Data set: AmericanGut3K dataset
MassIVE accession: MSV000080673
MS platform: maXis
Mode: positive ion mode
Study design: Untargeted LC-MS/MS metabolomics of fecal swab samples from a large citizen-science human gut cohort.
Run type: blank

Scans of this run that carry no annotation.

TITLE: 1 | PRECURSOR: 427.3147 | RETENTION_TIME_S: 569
# mz	Relative intensity
80.9444	64
89.0624	57
111.0404	76
121.9627	69
150.9970	55
152.0840	69
157.0854	91
158.9691	67
183.0588	79
198.8980	79
201.0102	55
257.0847	67
259.0906	74
319.3008	57
339.1443	86
353.2510	57
361.2568	76
365.1624	67
390.3423	57
424.2873	57
425.2029	100
425.2793	71
$$$$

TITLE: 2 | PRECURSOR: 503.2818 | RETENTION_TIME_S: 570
# mz	Relative intensity
107.9672	7
133.0855	8
135.1175	7
158.9689	5
208.9184	6
231.2232	8
258.1217	4
334.9185	4
339.0916	4
349.1977	5
384.3447	6
424.3458	4
447.2955	6
457.2701	16
458.2847	8
483.1910	5
485.3315	5
500.3994	8
501.2850	7
501.3251	11
501.3849	11
503.2864	100
$$$$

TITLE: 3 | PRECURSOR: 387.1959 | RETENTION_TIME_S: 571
# mz	Relative intensity
80.9480	8
107.9705	3
123.0430	5
129.0576	4
168.0658	3
170.9588	3
174.0235	4
186.8863	5
221.0747	4
244.8568	4
273.2169	3
287.0835	3
341.1935	19
342.1138	3
342.2976	5
342.7697	4
368.3852	4
384.7161	4
385.1836	3
385.2574	35
385.2930	18
387.1974	100
$$$$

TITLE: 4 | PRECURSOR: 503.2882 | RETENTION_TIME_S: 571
# mz	Relative intensity
89.0617	35
124.0866	71
132.9924	34
184.8900	35
184.9837	34
229.2105	41
229.8600	40
230.9750	37
243.1040	35
261.1414	38
283.1633	41
285.1000	32
307.2293	30
324.1881	35
340.2044	50
397.2192	43
400.2361	33
457.2785	44
463.1755	33
483.3310	49
501.3270	100
501.3849	96
$$$$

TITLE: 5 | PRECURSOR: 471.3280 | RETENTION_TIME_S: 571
# mz	Relative intensity
173.1351	5
177.1146	5
226.9496	5
231.1634	4
256.9944	4
275.9447	5
291.1971	5
334.9677	3
338.7931	4
351.0943	4
351.1721	4
371.1684	4
394.8650	4
412.2573	5
423.3643	5
453.3460	5
455.2893	4
468.3973	5
469.2257	8
469.3305	10
469.3813	4
471.3311	100
$$$$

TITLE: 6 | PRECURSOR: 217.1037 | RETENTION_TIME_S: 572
# mz	Relative intensity
80.9433	5
111.0831	6
150.9315	7
193.0078	13
201.1129	8
203.1457	7
217.1029	100
$$$$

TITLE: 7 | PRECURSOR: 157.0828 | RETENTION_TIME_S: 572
# mz	Relative intensity
102.0925	6
135.9793	8
141.0691	7
157.0830	100
$$$$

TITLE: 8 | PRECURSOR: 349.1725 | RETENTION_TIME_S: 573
# mz	Relative intensity
97.0619	43
101.0742	54
136.0511	61
151.0940	100
175.0340	43
180.8744	39
183.9445	46
212.9907	68
224.8921	43
235.0933	45
235.1288	45
240.9209	45
268.0565	86
269.0605	55
281.0967	39
304.2679	46
306.1268	66
313.1771	39
328.8433	50
333.1462	73
347.1754	70
347.2079	79
$$$$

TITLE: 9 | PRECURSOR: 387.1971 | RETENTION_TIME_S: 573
# mz	Relative intensity
127.0739	3
169.0884	4
169.8960	3
185.0769	4
187.0638	3
194.0135	2
207.0021	2
214.2031	3
247.1687	3
283.1467	3
318.1201	2
318.1687	2
339.3370	2
341.1950	13
345.2350	3
369.2644	2
371.2292	2
385.1532	3
385.2529	20
385.2924	20
385.3465	2
387.1989	100
$$$$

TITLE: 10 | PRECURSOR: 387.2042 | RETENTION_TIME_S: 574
# mz	Relative intensity
76.0759	3
80.9485	4
82.9444	4
126.0281	3
129.0536	4
150.9650	3
197.0620	3
223.1284	3
229.9103	4
275.0983	5
280.2376	4
283.1813	3
306.1455	3
341.1927	11
342.1952	6
367.1458	3
371.3093	4
372.2594	4
385.1706	3
385.2531	23
385.2888	12
387.2006	100
$$$$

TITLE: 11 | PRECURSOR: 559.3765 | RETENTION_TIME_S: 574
# mz	Relative intensity
85.0977	8
87.0421	17
91.0547	9
111.0738	9
125.0574	7
181.1246	8
191.0126	9
200.0765	7
203.1269	10
204.1343	7
223.0882	7
347.1030	10
393.1898	7
442.7922	9
473.6564	9
515.3232	17
556.5769	19
557.3633	12
557.4423	11
557.5792	17
557.6155	7
559.3784	100
$$$$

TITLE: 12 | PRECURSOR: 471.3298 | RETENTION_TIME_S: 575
# mz	Relative intensity
83.0844	4
90.9748	4
140.0640	3
182.9708	4
224.1684	4
227.0768	5
243.1346	3
243.9417	4
256.8837	3
259.2078	4
302.9662	4
324.3236	4
360.0580	5
406.3469	4
425.9757	4
426.2003	4
452.1869	3
469.2036	4
469.3191	3
469.3934	6
469.4302	5
471.3321	100
$$$$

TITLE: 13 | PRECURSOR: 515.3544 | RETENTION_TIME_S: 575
# mz	Relative intensity
133.0820	6
137.0563	8
184.0200	7
184.9845	11
190.9019	9
266.1611	5
293.2598	5
307.1874	5
309.0938	5
364.2155	5
369.2338	10
379.8220	8
469.3117	5
470.3217	6
475.1075	5
495.7300	6
495.8387	5
512.1688	8
512.3810	7
513.0391	7
513.3745	8
515.3504	100
$$$$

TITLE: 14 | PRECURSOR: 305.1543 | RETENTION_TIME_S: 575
# mz	Relative intensity
80.9472	59
148.9759	51
162.9094	51
163.9012	33
167.0615	49
171.0683	33
252.8945	45
261.0964	59
265.1736	37
287.8995	55
289.1233	67
303.1375	39
303.1756	100
$$$$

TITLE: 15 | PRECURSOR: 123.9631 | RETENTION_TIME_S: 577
# mz	Relative intensity
105.9537	2
121.9666	2
123.9640	100
$$$$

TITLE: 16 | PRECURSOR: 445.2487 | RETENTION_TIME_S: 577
# mz	Relative intensity
90.0653	8
117.0538	9
172.9765	9
173.1208	12
175.1319	20
181.9520	13
200.0730	10
209.0473	10
221.0467	12
247.8702	9
254.9319	8
291.2697	10
299.1682	17
322.7261	8
384.9816	11
397.1373	8
399.2462	36
400.2505	14
428.3780	9
443.2531	13
443.2957	32
443.3334	100
$$$$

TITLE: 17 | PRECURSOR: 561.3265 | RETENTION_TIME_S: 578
# mz	Relative intensity
107.9683	4
156.8265	4
185.1136	6
203.1033	3
206.1366	4
211.0462	3
264.1883	7
278.2413	4
285.1309	3
310.3128	6
338.8756	5
371.2439	4
407.3337	4
415.0212	4
515.3040	4
516.3123	4
545.0854	4
559.2723	9
559.3755	67
559.5172	20
559.5620	6
561.3229	100
$$$$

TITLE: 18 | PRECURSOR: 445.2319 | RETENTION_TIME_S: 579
# mz	Relative intensity
90.9784	7
107.9671	13
118.0490	8
125.0231	10
132.9888	6
167.0695	9
170.9751	6
259.1095	7
271.9643	5
288.0561	7
299.1642	6
350.0780	7
363.1780	9
398.1828	8
398.7774	5
399.2347	23
400.2473	11
402.4120	6
411.1866	6
442.2406	8
442.4957	11
443.3354	100
$$$$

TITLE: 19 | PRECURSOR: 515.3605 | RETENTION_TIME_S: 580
# mz	Relative intensity
87.0441	4
90.9774	4
107.9647	4
157.1236	4
172.0508	4
195.0977	4
221.0397	6
235.1866	5
271.0226	4
272.1656	4
340.1665	5
353.2665	4
375.8031	4
376.9776	4
381.2483	4
397.1067	5
411.2546	4
471.0155	5
512.3786	5
513.3951	7
513.4402	4
515.3588	100
$$$$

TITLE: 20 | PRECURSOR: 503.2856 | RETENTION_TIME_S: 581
# mz	Relative intensity
90.9767	4
133.0842	4
133.1063	6
216.9321	4
239.1205	4
258.1057	4
283.1210	4
323.0177	3
348.2329	4
369.2737	5
399.2335	4
411.2727	3
457.2786	11
458.2792	3
460.8697	4
462.3864	4
482.1629	3
501.0130	5
501.2817	3
501.3355	9
501.3689	5
503.2830	100
$$$$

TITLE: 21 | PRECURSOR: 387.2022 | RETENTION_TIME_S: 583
# mz	Relative intensity
159.1157	4
172.0011	2
180.1068	3
188.9234	3
213.0415	2
217.9105	3
218.9220	3
233.0343	3
249.0400	3
261.0653	2
261.0900	3
283.1519	4
332.2713	3
340.8962	2
341.1922	7
344.1927	3
345.0885	2
371.2312	4
385.2608	13
385.2901	13
385.3516	2
387.2010	100
$$$$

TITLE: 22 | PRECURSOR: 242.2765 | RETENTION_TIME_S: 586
# mz	Relative intensity
85.1007	100
107.9679	32
114.1348	31
130.9710	26
135.0069	23
142.1600	27
182.9692	28
193.0022	27
202.9732	47
240.2302	36
$$$$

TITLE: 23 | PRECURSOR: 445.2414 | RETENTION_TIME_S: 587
# mz	Relative intensity
80.9483	2
97.0991	3
118.9734	3
157.0014	4
230.2563	4
252.9492	3
276.1223	2
279.0685	3
280.9906	3
299.1786	5
339.2444	3
378.0584	3
383.2711	3
398.8822	3
399.2421	8
400.2460	3
424.4536	2
443.1028	3
443.1902	3
443.2926	11
443.3327	13
445.2375	100
$$$$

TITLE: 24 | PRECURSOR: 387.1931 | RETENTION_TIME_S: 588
# mz	Relative intensity
109.0943	8
177.0534	8
191.0884	14
205.1203	7
208.9756	8
229.0656	10
242.1186	6
287.0654	6
317.1968	7
325.1870	7
329.0386	9
338.3701	6
341.1948	17
342.1954	6
345.1762	10
347.0557	8
353.2296	12
362.2195	6
385.2525	100
385.2958	31
$$$$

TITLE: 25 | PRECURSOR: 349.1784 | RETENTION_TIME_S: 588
# mz	Relative intensity
135.0024	6
188.9274	9
190.9008	8
196.9856	10
199.7672	12
214.0050	6
216.0085	8
227.0335	10
227.9796	7
268.0646	21
270.0582	6
270.0910	9
281.1766	9
292.2684	7
301.9142	6
309.0943	21
309.9848	7
310.0979	10
347.0847	9
347.1211	6
347.1778	14
349.1791	100
$$$$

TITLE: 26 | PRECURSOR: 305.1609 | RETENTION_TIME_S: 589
# mz	Relative intensity
80.9481	7
109.0972	4
134.0361	5
163.0042	6
198.8718	3
209.8709	4
230.0408	5
240.1685	3
251.9066	5
287.0833	5
294.0553	4
303.1380	15
303.1711	8
303.3073	7
305.1567	100
$$$$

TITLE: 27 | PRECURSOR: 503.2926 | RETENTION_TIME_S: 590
# mz	Relative intensity
107.9658	5
139.0307	6
168.0745	7
216.9388	6
294.3053	6
337.0054	8
341.1906	6
354.2416	6
363.0400	6
387.2284	8
398.1937	8
399.2527	12
400.9239	6
433.3533	9
457.2743	8
458.1213	6
458.2883	13
461.1764	8
500.3856	6
501.3055	9
501.3563	12
503.2890	100
$$$$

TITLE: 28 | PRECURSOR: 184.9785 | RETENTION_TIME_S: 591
# mz	Relative intensity
125.0664	12
142.1623	13
143.9698	19
162.9918	100
184.9758	26
$$$$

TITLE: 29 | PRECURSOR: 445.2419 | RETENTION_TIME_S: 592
# mz	Relative intensity
88.0483	4
97.0281	5
97.1028	5
107.9678	6
115.0500	4
134.9902	4
140.0707	3
147.0492	3
157.0845	3
184.8914	5
187.0491	3
195.1060	5
197.9969	5
199.0634	5
200.0707	4
201.1102	4
228.9997	4
310.8192	5
399.2471	19
410.2645	5
443.3297	35
445.2388	100
$$$$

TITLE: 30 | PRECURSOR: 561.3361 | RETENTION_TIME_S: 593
# mz	Relative intensity
90.9763	5
226.9475	6
241.0527	9
277.0712	5
284.1112	6
286.9703	5
296.6870	6
299.2847	6
308.2986	5
309.1840	5
343.8806	9
365.0127	6
370.9442	5
474.9951	9
492.1553	6
515.3183	8
540.4307	6
558.1942	7
559.2803	6
559.3801	100
559.5247	74
559.7828	10
$$$$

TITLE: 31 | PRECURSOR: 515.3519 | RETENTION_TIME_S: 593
# mz	Relative intensity
127.1079	7
159.0668	8
170.9646	7
185.1883	7
231.8676	8
242.1773	6
263.0945	7
274.2310	7
281.1373	7
282.9858	7
304.1925	6
309.9196	7
310.8298	11
411.2697	6
427.2812	10
469.3150	16
473.2616	6
495.8358	6
508.7679	11
513.3732	22
513.4124	13
515.3516	100
$$$$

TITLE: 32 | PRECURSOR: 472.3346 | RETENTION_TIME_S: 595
# mz	Relative intensity
121.0117	35
162.9988	14
175.0297	16
196.0236	17
211.9119	14
251.0451	13
268.8994	20
269.1480	14
288.9410	14
289.2061	17
323.2403	17
389.0158	16
391.3040	20
399.9848	12
401.7927	19
411.1175	12
427.2510	13
452.3228	12
454.4986	16
470.3456	12
470.4769	12
472.3312	100
$$$$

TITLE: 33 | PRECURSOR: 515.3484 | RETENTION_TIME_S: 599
# mz	Relative intensity
89.0623	14
107.9617	6
130.1560	7
162.9978	6
185.1068	9
201.0159	8
216.0571	6
217.1343	5
243.0184	5
245.1101	6
252.9214	6
287.1455	8
346.0777	5
350.9227	6
370.8148	5
461.2784	7
465.7026	8
469.3027	9
473.1325	5
513.3259	10
513.5436	5
515.3536	100
$$$$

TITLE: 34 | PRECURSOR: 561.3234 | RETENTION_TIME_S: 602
# mz	Relative intensity
107.9666	3
132.9910	6
138.9697	6
140.9768	4
176.1491	4
218.9617	4
222.8989	5
242.2903	5
256.9946	5
282.9624	3
304.0091	3
310.3144	4
375.1771	5
479.3373	5
486.4358	4
515.3307	4
558.4456	6
559.1478	3
559.1808	4
559.3810	81
559.5251	19
561.3261	100
$$$$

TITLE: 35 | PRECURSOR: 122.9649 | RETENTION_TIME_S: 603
# mz	Relative intensity
80.9384	33
82.9394	33
94.0666	26
100.9497	37
103.0950	24
103.9538	100
110.9424	33
122.9673	76
$$$$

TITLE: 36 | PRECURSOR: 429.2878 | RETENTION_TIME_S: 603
# mz	Relative intensity
133.0849	9
137.1138	8
147.0013	9
167.0561	7
207.0112	7
226.9537	10
227.9452	9
233.0653	9
292.1618	8
312.2908	9
319.9699	8
326.1179	9
344.1149	7
367.0067	12
371.2165	14
383.2135	7
383.2659	9
386.9747	9
388.8728	9
427.1671	12
427.3018	100
429.2829	78
$$$$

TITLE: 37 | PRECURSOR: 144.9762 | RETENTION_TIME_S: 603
# mz	Relative intensity
121.9657	100
131.9613	65
$$$$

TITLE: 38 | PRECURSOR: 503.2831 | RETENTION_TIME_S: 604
# mz	Relative intensity
107.9649	3
123.9404	5
125.0588	3
150.9989	6
168.0696	3
171.0597	4
198.9954	4
238.1454	4
298.9303	3
320.8645	4
338.0818	3
390.2471	4
417.0404	4
433.0070	5
438.2726	4
439.1328	3
457.2744	5
460.7995	4
496.8261	4
501.2936	5
501.3726	16
503.2822	100
$$$$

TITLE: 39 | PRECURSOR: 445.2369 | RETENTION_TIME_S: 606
# mz	Relative intensity
107.9676	3
158.9544	3
167.0676	3
171.0583	3
216.9176	4
233.0771	4
235.0713	5
243.0057	3
245.9056	4
279.0791	3
286.0081	5
331.1481	5
343.2064	3
379.0021	4
399.2423	11
405.1696	4
418.0176	4
443.2401	3
443.2951	14
443.3323	35
443.6810	5
445.2395	100
$$$$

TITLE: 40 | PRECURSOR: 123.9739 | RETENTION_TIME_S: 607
# mz	Relative intensity
80.0329	60
88.8928	40
106.9120	40
110.9496	37
115.9653	53
121.9668	100
$$$$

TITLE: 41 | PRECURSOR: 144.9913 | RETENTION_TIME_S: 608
# mz	Relative intensity
121.9657	100
131.9614	66
$$$$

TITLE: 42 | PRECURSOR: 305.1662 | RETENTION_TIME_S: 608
# mz	Relative intensity
109.0979	34
163.9133	48
168.0351	49
206.2168	66
219.0609	36
225.9177	44
226.9477	48
241.0449	30
250.9014	43
255.8849	44
282.9239	43
289.1261	31
303.1419	100
303.1844	30
303.2771	56
$$$$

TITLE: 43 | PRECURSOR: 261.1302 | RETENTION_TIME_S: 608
# mz	Relative intensity
90.9740	17
189.1047	5
261.1299	100
$$$$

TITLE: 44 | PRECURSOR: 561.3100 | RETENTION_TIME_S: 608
# mz	Relative intensity
136.9799	6
181.0459	7
227.0701	6
252.9418	7
261.1657	6
268.9377	6
321.7967	9
339.1141	7
339.2239	6
385.2423	6
393.0976	7
407.7591	7
469.3149	6
485.2448	7
515.3094	9
515.3943	7
516.3324	9
538.9332	6
539.5118	8
558.3550	7
559.3824	100
559.5121	36
$$$$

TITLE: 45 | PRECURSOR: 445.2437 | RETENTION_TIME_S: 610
# mz	Relative intensity
107.9675	6
132.9887	3
133.9882	3
150.9972	3
158.9658	4
214.0147	5
214.2518	4
236.9381	6
242.9189	5
249.1318	3
265.0941	3
271.1985	3
276.9409	4
293.6953	3
319.1489	3
341.2031	4
357.1944	4
399.2346	20
400.2512	5
443.2976	21
443.3355	28
445.2404	100
$$$$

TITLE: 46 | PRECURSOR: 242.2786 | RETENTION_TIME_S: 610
# mz	Relative intensity
80.9465	64
85.0992	51
90.9781	68
100.1167	38
106.9526	64
143.9639	100
148.9793	49
150.9776	51
160.9742	36
175.9912	70
193.0110	77
196.9826	47
198.9891	87
215.1055	60
219.0229	60
$$$$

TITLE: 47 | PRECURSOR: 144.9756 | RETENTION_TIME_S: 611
# mz	Relative intensity
121.9658	100
131.9615	68
$$$$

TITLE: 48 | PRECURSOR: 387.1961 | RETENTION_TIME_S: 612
# mz	Relative intensity
95.0832	3
150.9764	3
184.9841	3
202.9263	3
252.9708	2
258.9836	2
267.0718	3
277.0743	4
281.0227	2
317.0929	3
324.2124	3
340.1070	2
341.1878	10
343.2020	3
344.1759	2
344.2054	2
345.0781	2
372.2280	3
385.1526	3
385.2281	3
385.2741	15
387.1981	100
$$$$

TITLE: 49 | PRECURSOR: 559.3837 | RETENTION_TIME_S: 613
# mz	Relative intensity
87.0433	22
90.9766	15
124.9754	7
131.0056	7
132.9866	8
200.9392	8
317.9417	12
383.0812	8
391.0669	8
454.2066	8
457.2678	7
473.2756	12
511.1525	9
515.3245	34
516.3036	19
540.2658	7
556.3689	8
556.4185	17
557.3600	13
557.4432	18
557.5809	9
559.3785	100
$$$$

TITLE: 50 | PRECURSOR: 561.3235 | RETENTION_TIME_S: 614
# mz	Relative intensity
88.0481	4
140.0431	6
192.0488	4
206.0039	5
226.9448	5
233.0482	5
234.0463	4
258.0348	4
261.1102	4
288.1576	5
305.2715	4
367.0067	4
395.1850	4
472.7442	6
515.3079	11
515.3524	5
516.2405	4
516.2979	4
522.9527	5
559.3801	84
559.5203	38
561.3212	100
$$$$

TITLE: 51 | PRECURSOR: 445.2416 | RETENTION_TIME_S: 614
# mz	Relative intensity
92.0806	3
107.9652	5
158.9527	3
182.1514	3
190.1616	5
226.9510	4
240.9560	4
250.9944	4
269.9779	4
298.0053	4
341.1783	4
346.8692	3
377.1964	4
399.2396	13
401.2547	3
401.8938	5
421.1884	3
442.3233	3
443.0476	4
443.2565	4
443.3262	22
445.2392	100
$$$$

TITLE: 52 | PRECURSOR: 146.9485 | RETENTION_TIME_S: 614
# mz	Relative intensity
121.9655	5
122.9691	3
123.9639	100
133.9596	60
$$$$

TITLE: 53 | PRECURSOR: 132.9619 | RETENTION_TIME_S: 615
# mz	Relative intensity
121.9656	100
122.9684	4
123.9639	48
$$$$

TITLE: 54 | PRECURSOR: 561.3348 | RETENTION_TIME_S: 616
# mz	Relative intensity
87.0455	9
169.2112	6
182.0029	6
184.8866	5
185.1117	6
214.8673	5
220.0709	6
269.0564	5
282.2762	8
284.8876	6
317.1300	5
327.1807	5
328.8543	5
422.9553	5
427.1961	6
429.2887	6
479.0113	6
501.0981	5
515.3285	10
558.4811	7
559.3815	100
559.5239	39
$$$$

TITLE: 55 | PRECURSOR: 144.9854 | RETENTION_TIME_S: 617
# mz	Relative intensity
121.9657	100
131.9613	67
144.9817	48
$$$$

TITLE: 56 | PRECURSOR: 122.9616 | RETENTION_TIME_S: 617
# mz	Relative intensity
80.9400	56
98.9498	60
103.9567	100
105.9534	57
110.9422	60
118.9411	60
$$$$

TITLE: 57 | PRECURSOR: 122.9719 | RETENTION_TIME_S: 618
# mz	Relative intensity
80.9392	15
82.9362	23
98.9482	16
103.9537	20
105.9564	11
122.9702	100
$$$$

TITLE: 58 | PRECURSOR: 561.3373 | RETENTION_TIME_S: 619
# mz	Relative intensity
133.0818	7
184.9937	8
230.8686	11
232.0376	7
265.1550	7
289.1258	7
290.9999	8
317.1673	8
396.0080	8
413.3274	8
417.1877	7
451.0830	8
480.8865	7
515.2850	11
515.3272	7
519.0308	8
521.1544	7
537.0766	8
546.1606	9
558.4380	9
559.3838	100
559.5226	70
$$$$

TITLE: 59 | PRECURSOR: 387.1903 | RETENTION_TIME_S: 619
# mz	Relative intensity
89.0581	19
107.9671	16
146.9977	15
184.9790	16
210.9187	27
214.9614	16
219.0354	17
230.0015	18
252.9763	25
263.0367	19
277.2134	22
283.0661	15
283.0848	16
283.1584	28
284.1530	23
301.0025	28
341.2047	16
364.8460	17
385.1688	17
385.1990	19
385.2351	44
385.2895	100
$$$$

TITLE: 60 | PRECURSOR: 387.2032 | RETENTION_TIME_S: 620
# mz	Relative intensity
90.9821	7
123.0579	4
182.9611	4
235.1117	4
241.1067	8
248.9345	4
288.1243	5
300.9411	6
302.9719	4
304.9762	6
335.0489	5
341.0512	4
341.1834	8
344.1964	5
358.3206	6
371.1479	6
383.1957	4
383.7551	4
384.2830	4
385.2521	16
385.2875	14
387.1985	100
$$$$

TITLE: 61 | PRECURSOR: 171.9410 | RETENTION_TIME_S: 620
# mz	Relative intensity
148.9075	5
148.9258	9
148.9764	100
149.9739	9
150.9778	13
158.9258	11
158.9726	60
162.9933	4
163.9850	4
171.9411	9
$$$$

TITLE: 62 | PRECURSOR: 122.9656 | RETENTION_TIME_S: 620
# mz	Relative intensity
80.9387	20
98.9489	34
108.9433	21
114.9499	20
120.9372	18
122.9668	100
$$$$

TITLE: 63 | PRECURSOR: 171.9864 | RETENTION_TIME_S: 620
# mz	Relative intensity
127.9524	22
129.9522	7
148.9303	7
148.9761	100
149.9786	6
158.9201	5
158.9718	69
159.9749	5
160.9681	6
162.9760	5
162.9940	12
$$$$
